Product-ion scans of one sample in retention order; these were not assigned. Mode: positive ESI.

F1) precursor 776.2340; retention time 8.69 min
299.0582 999
371.1008 999
225.0392 719
285.0087 602
223.0665 586
355.0652 586
266.9986 550
268.9789 443
372.1054 390
356.0674 387
300.0631 309
286.0121 299
503.1188 280
167.0548 270
429.0872 257
297.0822 244
269.9821 238
226.0394 221

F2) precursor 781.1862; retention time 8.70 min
781.1871 999
299.0611 159
371.0997 145
373.0992 140
372.1046 122
225.0437 120
300.0574 107
356.0717 106
447.1146 104
174.1576 96
167.0557 92
355.0694 92
223.0606 91
285.0069 91
445.1190 76
446.1097 76
359.0315 71
165.0900 70

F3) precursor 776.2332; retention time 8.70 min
299.0602 999
371.0989 822
225.0414 725
355.0746 557
445.1177 501
372.0985 476
285.0073 468
359.0242 455
281.0511 384
300.0587 358
223.0618 337
226.0385 325
429.0922 325
167.0536 320
227.0187 299
344.9612 266
240.9525 207
357.0726 207

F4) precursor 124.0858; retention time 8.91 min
124.0856 999
83.0583 52
107.0493 16

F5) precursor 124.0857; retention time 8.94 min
124.0854 999
108.0428 33
83.0608 31
109.0616 27
91.0506 15

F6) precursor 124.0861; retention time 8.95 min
124.0861 999
83.0592 42

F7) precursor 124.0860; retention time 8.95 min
124.0862 999
100.9475 20

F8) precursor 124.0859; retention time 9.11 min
124.0862 999
83.0580 53

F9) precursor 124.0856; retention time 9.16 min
124.0858 999
84.0427 36
107.0632 35

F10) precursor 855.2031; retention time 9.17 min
855.2042 999
372.1018 291
371.1003 278
299.0609 274
225.0407 190
356.0688 171
373.0938 154
223.0628 153
446.1148 145
355.0685 134
359.0259 112
285.0028 110
300.0638 108
357.0665 103
447.1180 89
430.0891 89
286.0110 88
225.0621 81

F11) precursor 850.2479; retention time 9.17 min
371.1014 999
299.0601 987
355.0675 734
225.0431 547
285.0112 490
223.0618 462
357.0658 372
300.0609 360
266.9982 308
359.0263 273
372.1027 261
445.1191 257
446.1124 253
356.0711 209
226.0444 205
297.0810 201
429.0820 193
268.9718 169

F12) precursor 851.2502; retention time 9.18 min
371.0994 999
355.0685 450
445.1196 372
299.0633 312
225.0423 298
285.0099 280
356.0732 261
223.0636 232
429.0912 223
372.1068 206
297.0782 167
359.0219 164
281.0526 138
430.0901 113
373.0977 102
224.0664 91
167.0552 89
446.1215 87

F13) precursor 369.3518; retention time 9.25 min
369.3540 999
147.1163 213
161.1319 180
215.1798 108
175.1461 88
243.2136 75
189.1650 70
287.2717 70
109.1000 65
135.1161 62
97.1008 59
233.2292 58
179.1791 57
203.1771 52
123.1159 52
119.0865 51
95.0842 50
93.0694 45

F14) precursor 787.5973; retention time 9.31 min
787.5941 999
187.0360 382
785.5882 89
624.5526 55
785.5435 54
205.0481 49
623.5390 36
604.5978 35
783.6363 34
785.6920 31
263.2294 29
525.2869 29
466.2945 27
624.5113 27
768.8426 27
732.6343 25
274.1521 24
235.1121 23

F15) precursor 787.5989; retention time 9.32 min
787.5974 999
187.0346 427
623.5492 54
785.5772 54
197.0754 49
624.5624 38
207.0625 32
623.5824 31
784.5749 27
766.6285 26
264.2696 25
80.0221 24
680.5113 24
784.6807 24
80.9407 23
267.1258 21
401.2031 21
785.5350 21

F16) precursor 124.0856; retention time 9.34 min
124.0858 999
107.0622 41
83.0590 32

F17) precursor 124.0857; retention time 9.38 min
124.0866 999
83.0581 151

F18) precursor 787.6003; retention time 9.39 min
787.5992 999
187.0363 402
201.1233 54
237.1058 54
253.1957 43
273.2528 42
157.0603 40
601.1577 40
772.6432 40
440.2133 38
624.5580 38
486.3210 36
655.3908 36
784.1953 36
123.0391 33
213.1605 33
355.1778 33
469.8863 33

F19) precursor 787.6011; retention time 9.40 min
787.6001 999
187.0347 446
188.0385 110
785.5924 82
784.1914 46
618.9711 31
624.5489 31
756.7189 31
628.1649 30
124.0865 27
506.3835 26
783.7147 26
257.1908 25
165.0859 24
381.3591 24
785.7074 24
151.1153 23
682.4707 23

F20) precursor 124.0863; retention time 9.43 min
124.0853 999
123.0909 110
123.9659 70
124.1599 40
123.0529 29
124.0343 26

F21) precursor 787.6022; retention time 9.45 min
787.5991 999
187.0365 276
623.5568 57
785.5743 44
188.0436 39
560.3043 34
624.5669 34
267.1800 33
609.5040 32
281.0559 31
340.1827 29
187.7897 27
234.1715 27
506.5848 27
261.8273 26
142.9342 26
760.1166 26
427.3193 25

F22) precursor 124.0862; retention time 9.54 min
124.0848 999
83.0607 61
84.0430 41

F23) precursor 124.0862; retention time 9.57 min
124.0872 999
84.0470 40

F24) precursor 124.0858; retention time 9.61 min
124.0865 999
83.0584 43

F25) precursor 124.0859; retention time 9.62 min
124.0863 999
122.0990 41

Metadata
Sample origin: Homo sapiens
Acquired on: maXis
Study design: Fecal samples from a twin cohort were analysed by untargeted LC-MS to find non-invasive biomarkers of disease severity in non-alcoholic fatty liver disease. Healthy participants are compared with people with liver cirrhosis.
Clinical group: healthy
Extract: methanol-water (1:1)
Material: feces
Method: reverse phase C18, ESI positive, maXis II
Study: twin study
